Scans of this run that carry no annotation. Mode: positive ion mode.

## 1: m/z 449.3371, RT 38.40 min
Ion m/z	RA
449.3365	932
432.3257	73
431.3617	999
421.2482	49
413.4457	124
405.4461	52
391.4382	47
390.7782	87
389.4073	90
379.4062	61
375.3213	73
365.0991	47
364.0334	42
345.2940	48
334.6949	71
309.0004	58
291.1947	95
283.3552	70

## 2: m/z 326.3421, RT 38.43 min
Ion m/z	RA
309.2679	161
294.3062	72
290.1625	43
280.3021	68
268.2314	65
266.9819	138
266.1360	136
250.9388	999
241.0125	93
239.2338	63
195.0963	62
174.9777	207
105.0533	50

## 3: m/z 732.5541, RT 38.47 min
Ion m/z	RA
715.6478	126
714.6397	118
697.6125	52
689.7436	43
679.5927	31
674.8349	38
673.4720	36
647.2968	37
631.3470	31
616.7622	50
547.5771	36
465.3953	36
183.9765	999

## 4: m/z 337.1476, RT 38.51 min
Ion m/z	RA
320.2651	98
319.2954	999
309.3673	134
295.2083	213
279.2017	281
277.2088	167
253.0711	60
249.2047	101
245.2068	155
221.1112	83
219.1104	76
206.9868	69
197.1496	57
193.2087	115
179.1551	141
137.1344	93
109.0980	132
83.0907	55

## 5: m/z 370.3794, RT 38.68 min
Ion m/z	RA
352.3575	355
313.1020	32
311.0000	48
275.0591	30
270.9647	34
268.9499	58
250.9933	35
238.9938	34
230.9612	35
195.0360	999
177.0190	31
128.9534	144
116.9678	164

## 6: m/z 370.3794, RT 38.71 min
Ion m/z	RA
355.1614	184
353.2047	432
352.3317	999
329.0501	214
327.0133	45
325.3725	31
314.3551	113
313.0648	35
312.1916	46
311.0202	72
295.0084	40
289.0005	46
284.8854	58
225.1573	32
222.2255	40
195.1273	50
112.0729	43
97.0975	39

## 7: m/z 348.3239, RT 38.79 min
Ion m/z	RA
331.2892	550
330.2702	999
312.2272	144
307.3543	165
303.2805	182
290.2881	170
289.2408	91
286.2803	161
277.9790	65
274.2352	106
262.8602	178
251.1416	92
240.9832	148
236.2317	66
229.1912	75
216.9900	70
169.0030	113
111.0124	93

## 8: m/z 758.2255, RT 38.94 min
Ion m/z	RA
740.5732	77
739.7687	112
700.7176	71
699.5444	144
698.5730	141
697.5889	123
673.0110	66
503.1181	999
501.4563	57
496.4818	39
429.1627	599
415.1003	69
364.2733	42
355.1437	102
341.1232	162
299.1597	167
281.0325	902
184.0031	717

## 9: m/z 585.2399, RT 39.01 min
Ion m/z	RA
568.1799	999
566.9014	63
340.0024	184
211.1109	252

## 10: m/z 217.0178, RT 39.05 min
Ion m/z	RA
199.8758	41
199.0486	999
189.1103	35
175.0885	31
173.1042	689
172.1570	45
160.9503	53
157.9870	60
157.0940	483
155.0839	802
115.0225	46
111.0263	119
85.9123	32
82.9931	34

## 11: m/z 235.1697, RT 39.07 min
Ion m/z	RA
226.1049	68
218.0941	172
217.1363	745
199.1852	87
194.9976	75
193.8269	133
192.9619	999
191.1404	111
189.2332	218
180.1048	86
179.0525	719
177.0804	280
175.1938	78
149.0490	102
147.0136	77
128.9166	113
125.0107	90
123.0517	54

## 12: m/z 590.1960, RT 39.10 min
Ion m/z	RA
573.5245	999
572.6180	411
571.7136	374
558.5547	76
555.5261	225
554.6749	64
532.5715	73
530.7053	125
529.2001	128
527.7455	67
524.0084	110
516.7214	80
513.4711	99
505.5326	140
435.9033	67
390.3139	70
215.2595	66
166.1676	135

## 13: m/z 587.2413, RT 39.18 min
Ion m/z	RA
577.9543	52
571.1703	37
570.2060	999
569.5450	264
568.8021	135
543.4370	51
542.6844	32
529.3610	70
527.3793	100
502.2386	52
342.0657	82
341.1058	44
212.1905	59
211.1834	89

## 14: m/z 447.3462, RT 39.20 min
Ion m/z	RA
438.5307	47
432.1696	57
431.1821	622
430.3154	203
429.3061	640
402.3501	46
389.3043	63
387.0828	92
381.3134	47
343.4055	46
307.1114	579
289.1097	838
211.2012	42
195.1195	82
148.8793	78
141.0414	999
99.1296	193
85.0366	180

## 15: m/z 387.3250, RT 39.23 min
Ion m/z	RA
387.3235	999
369.3411	114
351.3246	16
345.8142	29
344.0910	18
331.1708	14
303.0132	26
219.1427	33
202.0961	40
201.0671	454
173.0874	70

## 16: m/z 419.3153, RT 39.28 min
Ion m/z	RA
293.1322	216
289.1729	155
275.0833	999
273.8736	40
261.1339	158
148.9409	136
141.0413	98
127.0424	522
113.1048	62
85.0747	151

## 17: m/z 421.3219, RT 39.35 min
Ion m/z	RA
404.4570	215
403.3815	999
376.3433	414
364.2390	78
355.4014	89
309.1822	128
295.1842	162
293.2671	92
290.1636	89
277.2196	408
276.2364	613
275.3236	170
263.2523	94
251.2843	75
150.0285	70
128.0991	136
127.1384	234
123.1082	80

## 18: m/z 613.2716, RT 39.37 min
Ion m/z	RA
604.8733	202
595.6478	999
594.4721	211
568.5388	269
567.6252	161
555.4110	219
553.1362	275
551.2040	292
529.0985	163
499.4653	161
387.8619	159
358.2295	238
357.0791	716
356.2619	434
355.1715	185
282.0486	269
281.0926	169
264.9911	172

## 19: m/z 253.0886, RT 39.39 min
Ion m/z	RA
236.2007	45
235.2020	999
217.2314	183
211.0699	690
207.1997	134
197.1398	91
196.2102	129
195.1268	210
194.0884	65
193.0717	411
191.0526	52
189.1953	43
169.0489	135
167.1040	46
151.0232	48
147.0798	56
137.0999	47
128.9827	81

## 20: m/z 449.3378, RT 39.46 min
Ion m/z	RA
433.3613	91
432.2542	140
431.2873	999
413.2430	94
403.4733	153
390.2614	82
389.3043	133
387.3154	82
364.9451	53
354.9966	47
347.3260	82
337.2527	42
301.1089	45
295.2483	51
293.2957	64
291.1618	49
239.2447	42
198.9772	44

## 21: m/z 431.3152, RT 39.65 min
Ion m/z	RA
343.0137	48
312.2948	46
268.1761	30
210.9494	56
208.9535	129
149.0235	314
128.9535	106
125.1319	39
98.9839	999
95.0852	51

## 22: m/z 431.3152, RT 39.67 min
Ion m/z	RA
414.2810	149
413.3717	436
395.2002	115
373.0409	151
343.0783	146
322.0265	120
320.8654	999
318.9350	653
307.1308	503
291.0832	127
289.2258	321
275.1822	88
273.1375	266
208.9611	111
141.0017	358
139.1511	158
125.0566	578
85.1132	97

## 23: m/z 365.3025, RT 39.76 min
Ion m/z	RA
356.8659	42
348.3486	125
347.3779	999
329.3127	83
305.2397	122
303.2326	51
295.1149	47
291.1987	46
289.2060	111
282.9372	76
281.1406	158
265.1456	77
263.2484	53
247.2467	66
221.2531	88
165.0989	67
111.0233	58
99.0728	43

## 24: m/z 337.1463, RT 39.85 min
Ion m/z	RA
328.7514	62
320.2420	119
319.2038	999
301.3015	130
295.2322	253
293.2558	120
283.1795	91
279.1911	489
277.2180	137
269.2631	73
263.1670	146
251.1189	57
249.1071	113
239.1852	53
220.1304	53
219.0385	59
165.1853	60
107.0603	56

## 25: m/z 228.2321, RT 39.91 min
Ion m/z	RA
211.1732	585
210.2105	999
193.1574	179
192.1219	110
186.1114	249
184.1547	240
175.1987	282
173.2101	150
172.0268	133
169.0145	450
168.1961	275
164.1873	92
151.1749	114
128.0858	510
126.0884	109
124.0694	93
112.9334	98
102.1296	188

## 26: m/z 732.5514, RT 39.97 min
Ion m/z	RA
732.5477	226
715.6040	128
714.7831	90
713.9666	56
701.5282	34
672.7651	44
648.0972	32
634.6076	46
578.8363	39
466.2895	31
183.9924	999

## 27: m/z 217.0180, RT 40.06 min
Ion m/z	RA
217.0155	300
199.1094	999
189.9596	58
183.0559	57
173.0508	999
161.1194	139
158.0542	115
156.9966	906
155.0488	823
147.1091	82
133.0328	41
130.0211	75
129.0454	146
121.0436	49
111.0685	71
83.0226	58

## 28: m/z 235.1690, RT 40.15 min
Ion m/z	RA
217.9027	135
217.0488	999
207.1378	91
199.1623	254
193.0618	668
190.9735	82
190.1633	64
189.1452	369
179.0343	760
177.9596	101
176.0397	145
175.1080	169
161.1405	113
153.1417	63
151.0905	193
139.1805	131
128.9516	252
122.1327	158

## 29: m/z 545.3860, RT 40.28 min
Ion m/z	RA
536.7598	153
528.4613	236
527.5306	999
515.1506	162
509.1862	336
501.7058	267
499.4238	127
488.4273	193
486.5887	268
485.3772	248
464.7002	104
463.0643	146
457.4601	496
409.3328	105
389.2882	127
357.3344	152
306.2806	104
193.0974	117

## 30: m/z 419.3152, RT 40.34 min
Ion m/z	RA
401.3827	44
293.1125	170
289.1673	55
275.1206	999
261.0313	63
148.9368	220
141.1143	35
127.0087	413
85.0334	101
71.0535	46

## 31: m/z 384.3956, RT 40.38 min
Ion m/z	RA
367.4316	653
356.4026	116
340.1771	81
339.2862	102
338.3649	127
325.2983	97
324.3043	301
323.3591	999
311.2185	136
299.2062	78
272.7122	104
203.2222	86
180.9693	86
175.1776	116
147.0709	83
133.0653	76
130.9603	172
105.1006	80

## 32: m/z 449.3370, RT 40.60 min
Ion m/z	RA
449.3412	999
433.1841	91
432.5165	57
431.4567	531
421.2044	67
413.4491	61
403.4029	94
393.3649	40
392.1198	38
391.4145	95
389.3923	196
383.4217	51
377.4232	39
375.2581	43
365.2025	154
291.0829	65
290.2218	90
279.1996	49

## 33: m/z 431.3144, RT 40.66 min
Ion m/z	RA
375.2100	81
365.1940	44
361.0243	45
343.0160	92
320.9179	73
311.2579	50
210.9499	222
208.9528	367
200.1124	40
167.0355	38
164.9190	52
149.0230	320
148.1766	38
128.9536	80
125.1326	154
111.9409	39
98.9839	999

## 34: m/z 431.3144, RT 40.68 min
Ion m/z	RA
414.2983	166
413.2759	384
375.3382	124
373.1520	63
371.2314	74
368.9925	103
343.0492	167
320.8783	999
318.9245	420
307.2011	320
289.2049	327
287.1717	119
273.1494	306
208.8857	119
141.0891	282
125.0722	461
99.0861	86
85.0678	71

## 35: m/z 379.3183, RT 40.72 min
Ion m/z	RA
362.2093	139
361.3104	999
336.8337	68
335.2571	43
333.3647	40
323.2581	78
319.2101	190
309.3078	76
305.2701	60
295.3145	65
281.1758	35
267.2279	73
229.1909	55
203.1601	51
196.2445	36
193.1772	50
167.1231	47
123.1153	36

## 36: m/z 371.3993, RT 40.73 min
Ion m/z	RA
371.4001	97
329.0070	66
310.9957	99
268.9478	71
196.0386	56
195.0361	999
129.0543	50
128.9533	53
116.9679	93

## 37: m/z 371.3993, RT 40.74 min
Ion m/z	RA
356.1986	190
355.0908	999
354.3018	163
353.3896	330
329.0915	522
312.9448	119
311.2139	143
294.8594	128
289.0090	98
286.9341	216
283.1650	211
259.2123	806
241.1694	327
221.0839	116
195.0422	162
146.9945	205
129.0179	163
124.8635	85

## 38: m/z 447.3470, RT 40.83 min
Ion m/z	RA
438.0601	62
431.1005	352
430.4348	141
429.3221	388
411.4994	56
391.2189	132
389.2867	102
381.4427	63
353.3294	63
335.2457	96
307.2540	307
289.0586	994
287.3587	60
239.1655	62
149.0500	146
141.1191	999
99.0841	127
85.0287	181

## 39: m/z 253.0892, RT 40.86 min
Ion m/z	RA
236.1841	113
235.1705	999
217.1783	175
211.0175	583
207.2169	94
197.1031	171
196.1467	96
195.0849	272
193.0715	480
181.0838	53
179.0725	67
175.0788	75
168.9574	81
151.0519	83
139.0493	68
138.1747	145
128.9025	145
97.1064	52

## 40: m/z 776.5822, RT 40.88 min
Ion m/z	RA
758.6049	579
754.9848	36
732.6028	43
717.5020	47
614.5102	31
591.7438	108
577.6179	335
183.9444	999

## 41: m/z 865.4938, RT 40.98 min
Ion m/z	RA
847.6313	81
780.7914	39
527.2826	31
510.2930	140
509.2482	999
464.2818	83
463.2306	372

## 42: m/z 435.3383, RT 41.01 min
Ion m/z	RA
418.3771	212
417.4904	999
377.2869	284
322.9489	467
320.9742	197
309.3162	219
308.2974	169
295.2171	315
294.1800	169
291.1902	370
290.1927	322
277.2583	325
276.2288	259
142.0472	277
141.0927	334
128.0735	241
127.1713	301
85.1189	177

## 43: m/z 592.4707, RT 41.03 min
Ion m/z	RA
592.4769	999
583.8433	92
577.6771	70
575.4300	314
574.5475	254
557.6752	50
535.0564	99
533.6273	106
532.5030	95
531.3766	392
515.5364	103
508.2892	59
507.2823	124
451.3069	61
420.1614	53
409.2432	113
268.9868	45
168.0208	96

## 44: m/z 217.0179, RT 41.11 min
Ion m/z	RA
200.1184	226
199.0642	999
189.0852	68
175.9615	37
172.9965	880
158.0009	272
157.1277	446
155.0538	924
138.1846	44
135.1282	44
133.0653	42
121.0650	31
111.1318	116

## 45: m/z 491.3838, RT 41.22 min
Ion m/z	RA
482.9451	91
474.3934	308
473.3875	999
463.4242	59
459.5091	64
455.4933	166
452.9711	59
449.2810	94
435.1815	59
433.3098	64
431.3213	206
428.3398	60
407.0536	124
405.9608	139
336.3825	61
333.1228	62
305.1045	87
270.2364	222

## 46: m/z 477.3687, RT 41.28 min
Ion m/z	RA
468.7116	97
461.3241	47
460.4257	323
459.4522	999
441.3539	128
435.6516	62
434.4692	45
433.1371	60
432.1512	213
419.4165	120
417.3826	144
403.3914	94
392.9802	55
333.3534	42
331.4061	41
314.2281	55
304.2662	40
233.1251	57

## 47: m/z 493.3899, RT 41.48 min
Ion m/z	RA
487.8261	71
476.3691	173
475.4667	999
448.4113	95
437.2515	65
435.3647	117
433.4971	113
432.7133	88
408.9892	133
405.2997	160
391.0765	125
364.9166	64
353.1010	51
333.3113	74
321.3029	87
271.2146	62
265.1340	76
261.0682	52

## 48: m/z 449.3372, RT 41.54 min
Ion m/z	RA
432.5039	235
431.4674	999
414.4482	211
405.4464	93
403.6567	97
391.3368	138
390.4032	102
389.4083	179
387.3828	60
383.4633	142
363.1125	82
333.3535	72
329.2832	71
308.1811	68
290.1154	106
253.2527	63
197.0751	80
177.0303	71

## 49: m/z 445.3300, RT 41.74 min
Ion m/z	RA
430.1819	49
429.0388	999
427.3361	314
409.3968	33
399.7165	31
387.2291	33
379.3773	33
357.1964	37
307.1532	565
305.1960	128
289.1907	104
287.2610	47
255.1335	42
219.2184	37
149.0094	33
141.0943	65
139.1485	165
83.0755	42

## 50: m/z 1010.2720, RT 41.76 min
Ion m/z	RA
993.3716	62
992.1252	47
950.5888	38
925.3972	125
890.5374	56
654.2803	264
636.2595	999
340.0689	117

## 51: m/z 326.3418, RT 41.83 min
Ion m/z	RA
309.2742	230
308.3430	324
299.2152	48
298.3508	62
291.1255	55
283.1834	52
281.2915	66
269.1342	72
267.2952	88
266.3151	67
250.9431	999
245.2564	75
239.1514	60
207.1387	43
175.0236	80
127.1431	59

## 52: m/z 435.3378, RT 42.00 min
Ion m/z	RA
417.4229	999
322.8221	388
321.0286	292
309.2081	372
295.1418	384
291.2173	833
290.1679	783
289.2396	358
277.0959	825
276.1401	732
275.2661	315
142.1017	452
140.9897	795
128.1422	537
127.1198	941
99.0686	239
86.0030	274
85.0032	623

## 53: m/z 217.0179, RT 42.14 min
Ion m/z	RA
201.9862	60
199.9554	35
199.0644	950
174.9847	138
173.0848	999
161.1961	84
157.9348	72
156.9827	812
155.0551	949
129.9763	49
129.0808	70
111.1213	190
107.0946	59
72.0325	72

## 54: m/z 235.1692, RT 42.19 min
Ion m/z	RA
218.2374	168
217.1807	888
207.1941	80
194.1115	65
193.0471	999
189.2153	48
179.0996	593
177.1749	140
163.1960	67
150.8853	60
147.1404	93
139.1181	67
136.9662	95
133.0319	59
131.1617	88
123.0487	79
113.1202	109
109.0888	53

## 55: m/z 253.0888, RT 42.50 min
Ion m/z	RA
236.2359	69
235.2539	999
217.1877	375
210.9503	786
207.1546	224
197.0924	73
196.1925	181
195.0564	320
194.1298	89
193.0482	625
179.0657	66
178.0429	70
175.0242	112
151.1049	87
147.0932	77
137.0986	71
113.0890	62
109.0604	96

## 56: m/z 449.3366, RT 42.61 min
Ion m/z	RA
433.2614	77
431.4027	999
407.2730	139
404.4268	59
391.6997	53
390.3398	71
389.2295	174
363.8855	65
335.2371	105
307.3748	58
295.2925	66
291.2750	132
290.1818	56
289.2417	83
283.2247	53
205.0297	54
142.0789	55
123.0890	116

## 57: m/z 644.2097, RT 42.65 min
Ion m/z	RA
635.6638	573
627.5416	999
626.6528	761
625.6611	359
609.6948	236
607.7057	630
601.1152	454
600.2413	601
595.1631	880
586.6443	619
585.4880	471
559.1890	344
545.5923	214
499.4966	289
446.4389	221
373.2042	360
371.1528	239
290.8397	297

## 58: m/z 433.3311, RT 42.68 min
Ion m/z	RA
320.8849	31
307.2116	243
293.1304	257
289.0596	999
275.0223	987
148.9177	119
141.0076	737
126.9916	691
99.0405	179
85.0257	366

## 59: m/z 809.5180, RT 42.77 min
Ion m/z	RA
792.6329	172
791.7469	527
790.7032	231
751.6435	632
750.7423	999
749.6329	607
731.6041	180
725.6741	213
724.7922	483
711.9283	175
682.8172	225
673.9019	169
626.6946	249
624.7032	787
623.6034	293
549.6704	504
185.1227	219
184.0708	393

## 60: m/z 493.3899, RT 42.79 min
Ion m/z	RA
476.4332	530
475.5260	999
458.3604	103
451.7679	124
448.4906	413
447.8564	133
436.1261	94
433.7928	103
432.9409	132
431.6761	95
430.2969	215
408.9207	342
408.2140	239
343.1361	107
341.1685	125
291.3542	123
201.0036	90
181.9557	93

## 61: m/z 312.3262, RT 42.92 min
Ion m/z	RA
312.3258	999
282.8743	6
271.1644	16
253.8903	51
253.1878	7
217.2025	6
208.9098	7
199.0312	5
167.8340	6
128.9534	52
125.0611	6
109.9978	5

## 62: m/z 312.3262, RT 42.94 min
Ion m/z	RA
296.2645	73
295.2115	433
294.1946	999
276.2743	132
270.3263	90
267.2588	152
257.2701	89
255.1889	90
254.0016	245
253.0811	79
252.1855	93
239.0791	88
236.0351	89
226.8866	149
201.1179	106
183.1667	83
157.9902	117
129.0890	106

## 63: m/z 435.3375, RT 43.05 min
Ion m/z	RA
418.3462	286
417.3828	999
325.0496	318
322.9266	411
320.9142	251
294.1458	263
291.2085	841
290.1968	845
289.2866	221
277.1879	843
276.1226	773
275.1125	298
142.0743	667
141.0657	756
128.0512	568
126.9834	567
99.1207	322
85.0854	471

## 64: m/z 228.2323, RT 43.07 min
Ion m/z	RA
211.1882	791
210.0826	999
202.0041	83
192.1002	122
186.1912	165
182.1560	250
170.0958	223
169.0984	109
168.2192	218
166.1323	103
164.0809	106
155.1757	128
132.0995	78
128.0942	269
114.0017	107
113.0947	64
108.1455	68
101.9411	84

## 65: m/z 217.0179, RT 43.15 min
Ion m/z	RA
200.0276	75
199.1372	712
189.0624	31
176.1081	103
175.0837	113
173.1477	999
159.1669	55
157.0508	816
155.0356	860
130.0685	91
129.0031	166
111.0384	115

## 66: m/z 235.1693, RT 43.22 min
Ion m/z	RA
217.9269	163
217.2382	756
207.1898	137
199.1593	98
194.8912	101
193.0486	999
192.0895	193
189.2108	182
179.1434	961
177.0846	105
165.0704	127
151.0401	85
137.1575	256
128.9699	167
122.9965	147
120.9949	149
117.1331	83
95.1176	94

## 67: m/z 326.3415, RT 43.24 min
Ion m/z	RA
318.1978	48
310.3235	76
309.2780	332
308.2949	651
298.3723	103
290.2183	54
283.1480	87
268.1305	48
267.0083	212
266.0694	124
252.2172	162
250.9883	999
240.9295	46
238.1256	40
194.9925	44
183.0984	101
174.9938	163
123.0234	69

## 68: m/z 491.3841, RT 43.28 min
Ion m/z	RA
483.3503	225
474.4097	246
473.4517	999
455.5429	152
446.3894	327
445.4965	92
434.5027	89
433.4217	200
431.8190	119
431.1537	140
426.2661	91
415.3075	147
407.4101	117
405.9443	96
403.2955	115
349.4296	77
270.2595	88
154.9935	135

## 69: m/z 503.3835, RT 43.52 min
Ion m/z	RA
486.3943	728
485.4010	999
481.3016	113
467.2571	65
461.3621	61
445.2802	203
444.1923	220
421.0874	64
419.0669	112
417.9057	162
415.1363	128
413.3844	71
407.2685	98
360.2906	93
299.1506	92
281.2047	192
221.1393	94
209.1891	71

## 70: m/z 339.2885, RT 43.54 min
Ion m/z	RA
322.3978	451
321.2691	999
303.3275	188
279.3412	186
265.3135	828
254.0916	120
247.2735	383
219.1303	108
207.1319	129
163.1263	157
139.0889	264
137.1215	180
135.0811	374
123.1597	196
121.1379	130
111.1007	262
109.1330	200
95.0516	364

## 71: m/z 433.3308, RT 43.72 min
Ion m/z	RA
320.9958	33
307.1477	126
293.1269	111
289.0905	999
275.0577	981
148.9245	195
141.0464	535
127.0193	474
99.0164	123
85.0375	250

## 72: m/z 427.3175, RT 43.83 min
Ion m/z	RA
410.3828	88
409.3577	428
383.3669	43
369.1705	46
367.2426	41
353.2396	63
315.3562	260
297.2248	34
287.2872	185
269.1182	999
203.2225	57
185.0527	122
128.9223	160
111.0116	33

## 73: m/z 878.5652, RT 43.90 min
Ion m/z	RA
861.4899	187
860.7654	50
856.3400	34
842.6432	38
820.6103	87
819.6829	122
793.7042	34
792.8022	40
791.7703	72
762.6689	30
684.7216	53
682.6950	44
615.5120	37
597.2720	76
579.6888	42
577.7850	45
286.9219	999
269.0231	50

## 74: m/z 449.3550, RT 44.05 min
Ion m/z	RA
433.1971	74
432.4476	126
431.4774	554
329.3215	262
309.2335	999
308.1583	781
307.1826	410
291.1863	326
290.1323	274
289.2172	95
168.0373	59
167.0901	68
143.1673	88
142.1214	332
141.0458	508
100.0691	108
99.0829	122
85.1107	330

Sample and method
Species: Homo sapiens
MS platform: LTQ Orbitrap Velos
Study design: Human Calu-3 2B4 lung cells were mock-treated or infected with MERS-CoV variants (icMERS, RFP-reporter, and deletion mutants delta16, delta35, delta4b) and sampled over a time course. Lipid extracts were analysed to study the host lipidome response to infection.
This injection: time: 0 hours; treatment: MERS-CoV delta35 mutant infection; material: Calu-3 2B4 cells; method: lipidomics, positive mode
Project: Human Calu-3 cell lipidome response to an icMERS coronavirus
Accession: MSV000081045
